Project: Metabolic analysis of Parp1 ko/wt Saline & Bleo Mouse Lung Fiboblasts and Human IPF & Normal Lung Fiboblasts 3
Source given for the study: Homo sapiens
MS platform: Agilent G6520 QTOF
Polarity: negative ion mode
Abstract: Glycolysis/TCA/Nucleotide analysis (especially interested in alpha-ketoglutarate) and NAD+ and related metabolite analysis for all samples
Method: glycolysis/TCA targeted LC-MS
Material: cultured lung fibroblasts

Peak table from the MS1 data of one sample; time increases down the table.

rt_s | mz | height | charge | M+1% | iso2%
830 | 246.897 | 1.0e3 | - | - | -
832 | 256.849 | 1.1e3 | - | - | -
833 | 188.938 | 1.2e3 | - | - | -
834 | 171.101 | 7.4e2 | - | - | -
834 | 134.897 | 6.4e2 | - | - | -
834 | 856.984 | 5.5e2 | - | - | -
836 | 280.974 | 5.9e2 | - | - | -
837 | 145.061 | 1.4e3 | - | - | -
837 | 174.990 | 7.8e2 | - | - | -
837 | 1005.972 | 7.2e2 | - | - | -
838 | 283.067 | 1.1e3 | - | - | -
838 | 285.097 | 9.8e2 | - | - | -
838 | 143.023 | 6.8e2 | - | - | -
838 | 232.999 | 5.5e2 | - | - | -
839 | 152.883 | 7.8e2 | - | - | -
839 | 258.984 | 6.4e2 | - | - | -
840 | 238.887 | 7.2e2 | - | - | -
840 | 982.385 | 6.0e2 | - | - | -
841 | 180.926 | 5.9e2 | - | - | -
841 | 230.915 | 5.9e2 | - | - | -
842 | 299.003 | 1.0e3 | - | - | -
842 | 134.895 | 9.0e2 | - | - | -
843 | 227.197 | 6.0e2 | - | - | -
844 | 210.929 | 5.5e2 | - | - | -
845 | 345.014 | 7.5e2 | - | - | -
846 | 285.096 | 8.2e2 | - | - | -
846 | 279.230 | 5.7e2 | - | - | -
847 | 283.068 | 8.4e2 | - | - | -
847 | 328.978 | 6.1e2 | - | - | -
849 | 827.984 | 1.1e3 | - | - | -
849 | 145.059 | 7.2e2 | - | - | -
850 | 146.100 | 1.0e3 | - | - | -
850 | 227.202 | 9.4e2 | - | - | -
850 | 984.013 | 8.4e2 | - | - | -
850 | 288.904 | 5.6e2 | - | - | -
852 | 203.056 | 1.4e3 | - | - | -
852 | 238.884 | 1.1e3 | - | - | -
852 | 261.058 | 9.4e2 | - | - | -
852 | 198.965 | 7.5e2 | - | - | -
853 | 171.137 | 1.0e3 | - | - | -
853 | 227.200 | 1.0e3 | - | - | -
854 | 333.059 | 1.5e3 | - | - | -
854 | 968.007 | 9.6e2 | - | - | -
855 | 254.959 | 1.0e3 | - | - | -
855 | 136.936 | 7.6e2 | - | - | -
855 | 150.887 | 6.5e2 | - | - | -
855 | 257.044 | 5.7e2 | - | - | -
857 | 134.896 | 9.8e2 | - | - | -
857 | 288.907 | 6.6e2 | - | - | -
857 | 253.213 | 6.3e2 | - | - | -
858 | 171.103 | 7.4e2 | - | - | -
858 | 238.882 | 5.5e2 | - | - | -
859 | 223.018 | 1.6e3 | - | - | -
859 | 143.106 | 1.0e3 | - | - | -
859 | 984.001 | 1.0e3 | - | - | -
859 | 235.179 | 8.6e2 | - | - | -
859 | 983.208 | 5.7e2 | - | - | -
860 | 246.893 | 6.2e2 | - | - | -
860 | 856.980 | 6.1e2 | - | - | -
861 | 116.069 | 8.1e2 | - | - | -
862 | 285.100 | 9.2e2 | - | - | -
863 | 246.978 | 7.5e2 | - | - | -
864 | 246.897 | 6.4e2 | - | - | -
864 | 288.904 | 6.0e2 | - | - | -
865 | 205.053 | 6.0e2 | - | - | -
865 | 248.043 | 5.7e2 | - | - | -
866 | 1010.023 | 7.4e2 | - | - | -
868 | 285.096 | 1.1e3 | - | - | -
868 | 150.885 | 8.0e2 | - | - | -
868 | 253.215 | 7.0e2 | - | - | -
869 | 171.138 | 1.1e3 | - | - | -
869 | 193.054 | 8.9e2 | - | - | -
869 | 288.907 | 7.4e2 | - | - | -
869 | 939.996 | 6.0e2 | - | - | -
870 | 261.057 | 9.8e2 | - | - | -
871 | 581.956 | 7.2e2 | - | - | -
871 | 882.028 | 5.9e2 | - | - | -
872 | 286.911 | 1.5e3 | - | - | -
875 | 200.888 | 5.9e2 | - | - | -
875 | 269.245 | 5.7e2 | - | - | -
876 | 210.931 | 7.7e2 | - | - | -
876 | 246.978 | 6.0e2 | - | - | -
877 | 145.058 | 6.3e2 | - | - | -
878 | 142.019 | 1.3e3 | - | - | -
878 | 122.967 | 6.1e2 | - | - | -
879 | 208.935 | 1.5e3 | - | - | -
879 | 288.909 | 6.2e2 | - | - | -
879 | 236.013 | 5.9e2 | - | - | -
879 | 325.013 | 5.5e2 | - | - | -
880 | 325.017 | 7.9e2 | - | - | -
880 | 271.927 | 7.0e2 | - | - | -
881 | 284.266 | 1.3e3 | - | - | -
881 | 191.986 | 1.1e3 | - | - | -
881 | 213.966 | 1.0e3 | - | - | -
881 | 269.928 | 9.2e2 | - | - | -
881 | 279.228 | 5.9e2 | - | - | -
881 | 470.250 | 5.8e2 | - | - | -
882 | 241.218 | 9.3e2 | - | - | -
882 | 309.033 | 6.1e2 | - | - | -
882 | 274.053 | 5.9e2 | - | - | -
